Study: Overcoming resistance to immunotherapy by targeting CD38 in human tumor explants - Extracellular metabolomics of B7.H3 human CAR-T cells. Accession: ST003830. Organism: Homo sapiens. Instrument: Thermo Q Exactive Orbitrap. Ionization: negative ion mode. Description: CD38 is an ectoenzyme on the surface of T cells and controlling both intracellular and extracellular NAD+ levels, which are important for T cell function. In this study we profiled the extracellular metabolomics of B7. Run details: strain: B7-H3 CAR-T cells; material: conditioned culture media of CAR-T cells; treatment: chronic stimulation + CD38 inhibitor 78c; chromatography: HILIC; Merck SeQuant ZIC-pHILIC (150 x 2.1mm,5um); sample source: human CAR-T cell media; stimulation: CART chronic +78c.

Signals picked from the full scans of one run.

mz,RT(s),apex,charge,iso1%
365.036,567,4.8e5,-,-
157.123,567,4.5e5,-,-
188.019,567,3.5e5,-,-
393.048,567,3.2e5,-,-
325.041,567,3.2e5,-,-
96.009,567,3.0e5,-,-
443.077,567,2.7e5,-,-
165.066,567,2.7e5,-,-
285.081,568,1.1e6,-,-
111.020,568,5.2e5,-,-
278.051,568,5.0e5,-,-
391.051,568,3.3e5,-,-
211.001,568,2.9e5,-,-
227.999,568,2.8e5,-,-
316.035,569,2.3e6,-,-
153.028,569,2.2e6,-,-
339.056,569,2.0e6,-,-
201.021,569,1.9e6,-,-
329.060,569,1.6e6,1,15
95.025,569,1.1e6,-,-
323.028,569,7.0e5,-,-
132.043,569,6.9e5,-,-
437.019,569,6.3e5,-,-
222.043,569,6.0e5,-,-
200.024,569,4.3e5,-,-
254.015,569,3.6e5,-,-
389.012,569,3.3e5,-,-
350.049,569,3.2e5,-,-
255.113,569,2.8e5,-,-
71.014,570,1.9e6,-,-
373.038,570,1.6e6,-,-
309.080,570,1.0e6,-,-
309.046,570,8.3e5,-,-
197.006,570,5.6e5,-,-
348.046,570,4.7e5,-,-
372.030,570,4.7e5,-,-
234.991,570,4.0e5,-,-
452.095,571,1.4e6,1,24
175.039,571,4.4e5,-,-
366.067,571,3.7e5,-,-
346.137,571,3.5e5,-,-
507.079,571,2.7e5,-,-
337.077,572,9.0e5,-,-
174.964,572,6.6e5,-,-
866.356,572,5.5e5,2,102
432.672,572,4.1e5,-,-
175.050,572,3.9e5,-,-
577.233,572,3.7e5,-,-
347.026,572,2.9e5,-,-
345.063,572,2.7e5,-,-
123.056,573,4.9e5,-,-
349.041,573,4.7e5,-,-
175.087,573,4.4e5,-,-
336.057,576,2.7e5,-,-
353.089,577,2.8e6,-,-
96.970,577,2.6e6,-,-
217.029,577,1.7e6,-,-
367.105,577,1.7e6,-,-
100.985,577,8.1e5,-,-
166.054,577,7.6e5,-,-
341.072,577,7.1e5,-,-
217.082,577,5.4e5,-,-
149.045,577,5.2e5,-,-
577.567,577,4.7e5,-,-
178.072,577,4.5e5,-,-
201.099,577,3.7e5,-,-
362.109,577,3.0e5,-,-
385.062,578,8.6e5,-,-
117.036,578,3.1e5,-,-
324.093,579,1.3e6,1,15
337.041,579,1.1e6,1,14
194.045,579,8.6e5,-,-
327.046,579,6.1e5,-,-
243.062,579,6.1e5,-,-
238.035,579,3.3e5,-,-
177.040,580,2.6e6,1,7
265.082,580,1.5e6,-,-
251.040,580,7.9e5,-,-
383.046,580,7.0e5,-,-
127.999,582,5.0e5,-,-
255.062,582,2.7e5,-,-
355.051,582,2.7e5,-,-
323.061,583,2.5e6,1,12
133.014,583,2.0e6,-,-
231.059,583,9.8e5,-,-
343.030,583,7.9e5,-,-
193.035,583,7.7e5,-,-
291.072,583,5.4e5,-,-
289.067,583,3.4e5,-,-
167.046,583,3.1e5,-,-
332.975,583,3.0e5,-,-
258.070,583,2.7e5,-,-
379.068,584,1.7e6,-,-
209.030,584,1.6e6,1,9
365.053,584,1.5e6,-,-
171.030,584,1.1e6,-,-
321.063,584,8.9e5,-,-
284.098,584,8.3e5,-,-
175.061,584,7.6e5,-,-
351.074,584,5.5e5,-,-
285.986,584,4.4e5,-,-
292.083,584,4.1e5,-,-
364.057,584,4.1e5,-,-
288.053,584,3.4e5,-,-
185.009,584,3.1e5,-,-
198.040,584,2.9e5,-,-
183.029,584,2.9e5,-,-
219.051,585,2.2e6,-,-
203.019,585,1.3e6,-,-
201.040,585,1.2e6,-,-
190.035,585,1.1e6,-,-
257.033,585,9.7e5,-,-
153.019,585,8.0e5,-,-
391.088,585,8.0e5,-,-
217.063,585,7.7e5,-,-
236.987,585,5.1e5,-,-
204.051,585,4.6e5,-,-
278.033,585,4.3e5,-,-
248.041,585,4.2e5,-,-
349.077,585,4.1e5,-,-
208.009,585,3.2e5,-,-
364.985,585,2.9e5,-,-
246.042,586,1.6e6,-,-
305.051,586,1.5e6,1,17
108.042,586,1.1e6,-,-
382.100,586,7.9e5,-,-
276.053,586,7.7e5,-,-
273.070,586,7.1e5,-,-
77.028,586,5.5e5,-,-
314.965,586,4.1e5,-,-
266.998,586,3.8e5,-,-
234.061,586,3.5e5,-,-
295.093,586,3.2e5,-,-
405.067,586,3.1e5,-,-
533.135,586,2.8e5,-,-
278.068,586,2.7e5,-,-
304.048,587,1.1e6,-,-
321.046,587,9.3e5,-,-
215.019,587,7.3e5,-,-
320.061,587,5.3e5,-,-
360.055,587,4.4e5,-,-
245.046,587,4.2e5,-,-
200.056,587,3.9e5,-,-
303.051,587,3.2e5,-,-
242.066,587,2.9e5,-,-
214.048,588,2.6e6,-,-
351.104,588,8.5e5,-,-
363.037,588,7.1e5,-,-
240.062,588,4.9e5,-,-
344.976,588,4.6e5,-,-
377.072,588,4.6e5,-,-
427.035,588,4.3e5,-,-
213.016,588,3.4e5,-,-
372.970,590,1.4e6,-,-
410.093,590,1.1e6,-,-
124.040,590,1.1e6,-,-
333.046,590,5.1e5,-,-
152.002,590,4.8e5,-,-
249.061,590,4.3e5,-,-
320.011,590,3.4e5,-,-
319.078,591,1.7e6,1,19
229.082,591,6.1e5,-,-
488.161,591,5.2e5,-,-
172.061,591,4.6e5,-,-
262.056,591,3.4e5,-,-
181.061,591,2.8e5,-,-
337.062,592,2.3e6,1,8
409.098,592,1.1e6,-,-
134.049,592,7.5e5,-,-
276.072,592,5.9e5,-,-
353.036,592,5.6e5,-,-
254.030,592,5.5e5,-,-
232.082,592,4.8e5,-,-
329.111,592,3.3e5,-,-
169.014,592,3.1e5,-,-
346.058,592,2.9e5,-,-
245.970,592,2.8e5,-,-
461.074,592,2.7e5,-,-
290.051,593,1.8e6,-,-
147.043,593,1.3e6,-,-
182.058,593,7.1e5,-,-
184.001,593,6.8e5,-,-
250.019,593,6.5e5,-,-
331.055,593,6.3e5,-,-
187.024,593,5.9e5,-,-
218.066,593,5.8e5,-,-
292.067,593,5.3e5,-,-
159.041,593,4.8e5,-,-
244.059,593,4.6e5,-,-
321.094,593,4.2e5,-,-
232.046,593,4.1e5,-,-
205.035,593,4.0e5,-,-
274.056,593,3.9e5,-,-
151.056,593,3.3e5,-,-
321.141,593,3.2e5,-,-
202.072,593,3.0e5,-,-
244.046,593,3.0e5,-,-
146.050,594,2.0e6,-,-
275.040,594,1.6e6,-,-
146.053,594,9.5e5,-,-
